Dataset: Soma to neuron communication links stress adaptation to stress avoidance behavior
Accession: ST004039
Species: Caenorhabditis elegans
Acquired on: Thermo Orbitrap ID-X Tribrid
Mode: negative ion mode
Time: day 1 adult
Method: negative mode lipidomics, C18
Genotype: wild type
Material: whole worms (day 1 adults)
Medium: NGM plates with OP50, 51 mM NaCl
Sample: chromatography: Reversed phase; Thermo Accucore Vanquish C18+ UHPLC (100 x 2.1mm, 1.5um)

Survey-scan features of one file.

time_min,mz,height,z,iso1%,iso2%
10.14,648.3241,2.8e5,1,44,-
10.14,731.3862,9.4e4,-,-,-
10.14,621.3053,8.6e4,-,-,-
10.14,474.2859,6.8e4,-,-,-
10.14,699.3213,6.1e4,-,-,-
10.14,371.1344,6.0e4,-,-,-
10.16,759.5176,2.8e5,-,-,-
10.16,711.4962,2.6e5,-,-,-
10.16,1348.8429,2.2e5,1,80,53
10.16,844.5100,1.8e5,1,50,-
10.16,798.5285,1.5e5,-,-,-
10.16,808.5125,1.1e5,1,67,-
10.16,793.6073,7.6e4,-,-,-
10.16,360.1742,6.6e4,-,-,-
10.16,667.3314,6.1e4,-,-,-
10.16,416.0216,5.7e4,-,-,-
10.16,331.2124,5.2e4,-,-,-
10.19,762.5451,1.2e5,-,-,-
10.19,358.1949,6.5e4,-,-,-
10.19,455.3013,6.2e4,-,-,-
10.19,573.3278,5.6e4,-,-,-
10.19,513.2703,5.2e4,-,-,-
10.21,816.5750,1.9e5,1,49,-
10.21,779.4853,1.7e5,1,59,-
10.21,770.5332,6.1e4,-,-,-
10.21,305.1241,5.9e4,-,-,-
10.21,744.5544,5.5e4,-,-,-
10.24,705.4730,2.0e5,1,50,-
10.24,724.5142,1.3e5,-,-,-
10.24,838.5588,1.2e5,-,-,-
10.24,410.3636,1.1e5,-,-,-
10.24,825.5451,8.2e4,-,-,-
10.24,302.1691,6.4e4,-,-,-
10.24,467.3374,6.2e4,-,-,-
10.24,483.3688,5.3e4,-,-,-
10.27,722.4637,1.6e5,1,47,-
10.27,934.5778,1.1e5,1,73,-
10.27,707.4898,9.7e4,-,-,-
10.27,483.3323,7.1e4,-,-,-
10.29,702.4737,1.2e5,1,47,-
10.29,311.1499,9.5e4,-,-,-
10.32,861.5486,2.1e5,1,44,-
10.32,816.5536,1.5e5,1,59,-
10.32,740.5146,1.2e5,-,-,-
10.32,836.5433,7.4e4,-,-,-
10.34,897.5487,1.4e5,-,-,-
10.34,462.2423,6.3e4,-,-,-
10.37,786.5281,4.8e5,-,-,-
10.37,748.5124,1.2e5,-,-,-
10.37,555.3838,9.5e4,-,-,-
10.37,781.5024,9.3e4,-,-,-
10.37,685.4807,5.8e4,-,-,-
10.39,367.2850,8.3e4,-,-,-
10.39,313.2019,8.1e4,-,-,-
10.39,314.0774,6.1e4,-,-,-
10.39,669.4734,6.0e4,-,-,-
10.42,724.4915,3.5e5,1,40,-
10.42,313.0783,3.3e5,-,-,-
10.42,948.5931,2.3e5,1,74,-
10.42,297.0470,1.2e5,-,-,-
10.42,791.5895,8.4e4,-,-,-
10.42,465.4311,5.3e4,-,-,-
10.42,549.5250,5.2e4,-,-,-
10.44,643.5514,1.4e5,-,-,-
10.44,866.6458,9.4e4,-,-,-
10.44,365.3422,5.7e4,-,-,-
10.47,760.5125,2.6e5,1,53,-
10.47,849.6196,1.5e5,1,53,-
10.47,764.5437,8.5e4,-,-,-
10.49,787.6296,4.7e5,1,48,-
10.49,700.3235,2.9e5,1,29,-
10.49,728.5231,2.0e5,1,48,-
10.49,598.3052,1.7e5,1,47,28
10.54,766.5382,4.8e5,1,49,17
10.54,339.3126,9.7e4,-,-,-
10.54,742.5387,7.2e4,-,-,-
10.57,787.5316,2.5e5,-,-,-
10.57,421.3295,1.2e5,-,-,-
10.57,735.4967,1.0e5,-,-,-
10.60,788.5220,5.4e5,1,64,-
10.60,776.5228,3.0e5,1,40,-
10.60,499.4729,2.5e5,1,36,-
10.60,339.3369,6.6e4,-,-,-
10.60,727.5109,5.5e4,-,-,-
10.62,280.2362,6.8e4,-,-,-
10.65,688.4916,4.8e5,1,45,-
10.65,910.5777,1.5e5,1,50,-
10.65,814.5595,1.1e5,1,62,-
10.65,657.5308,5.9e4,-,-,-
10.67,885.5484,1.5e5,1,44,-
10.67,795.6463,9.3e4,-,-,-
10.70,782.5330,9.4e4,-,-,-
10.72,671.5464,4.5e5,1,48,-
10.72,754.5383,2.5e5,1,59,-
10.72,707.4886,1.8e5,1,53,-
10.72,743.4862,1.6e5,1,54,-
10.72,798.5281,1.3e5,1,55,-
10.72,258.1062,5.1e4,-,-,-
10.75,662.4762,1.9e5,1,34,-
10.75,794.4946,1.3e5,-,-,-
